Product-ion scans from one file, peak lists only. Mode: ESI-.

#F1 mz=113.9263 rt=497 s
97.9315 19
113.9265 100

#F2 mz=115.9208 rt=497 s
99.9259 18
115.9208 100

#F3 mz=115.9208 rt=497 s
99.9259 17
115.9210 100

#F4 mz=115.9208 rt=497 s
99.9260 21
115.9210 100

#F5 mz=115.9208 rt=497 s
99.9260 19
115.9210 100

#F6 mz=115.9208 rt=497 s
99.9259 19
115.9209 100

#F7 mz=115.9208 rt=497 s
99.9259 18
115.9208 100

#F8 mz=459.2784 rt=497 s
79.9572 9
179.0385 100

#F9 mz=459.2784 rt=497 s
79.9571 7
179.0385 100

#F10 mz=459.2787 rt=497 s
179.0384 35
459.2787 100

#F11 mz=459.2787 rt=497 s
79.9573 11
179.0387 100

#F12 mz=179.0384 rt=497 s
79.9573 61
179.0386 100

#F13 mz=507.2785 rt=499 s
507.2786 100

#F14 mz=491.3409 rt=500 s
96.9601 100
491.3416 69

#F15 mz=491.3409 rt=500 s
96.9601 100
491.3416 79

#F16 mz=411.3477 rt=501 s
72.9929 27
411.3481 100

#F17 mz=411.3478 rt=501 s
411.3477 100

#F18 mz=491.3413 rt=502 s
491.3413 100

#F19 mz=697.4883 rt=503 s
697.4893 100

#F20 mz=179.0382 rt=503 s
179.0382 100

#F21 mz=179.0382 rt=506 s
79.9573 62
179.0385 100

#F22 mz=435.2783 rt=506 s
79.9572 12
179.0381 100
435.2799 4

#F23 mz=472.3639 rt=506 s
399.3479 100
400.3511 27
401.3539 4
472.3640 2

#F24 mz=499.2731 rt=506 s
115.9208 100
116.9287 3
455.2844 5
499.2716 13

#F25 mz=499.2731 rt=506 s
115.9208 63
219.0698 100

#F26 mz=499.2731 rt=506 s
399.3478 100
400.3510 27
401.3539 4
472.3639 2
499.2733 8

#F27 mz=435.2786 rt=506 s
79.9572 11
179.0386 100
435.2804 4

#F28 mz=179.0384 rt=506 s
179.0384 100

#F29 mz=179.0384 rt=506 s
79.9573 64
179.0386 100

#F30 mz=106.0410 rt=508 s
65.0143 13
106.0411 100
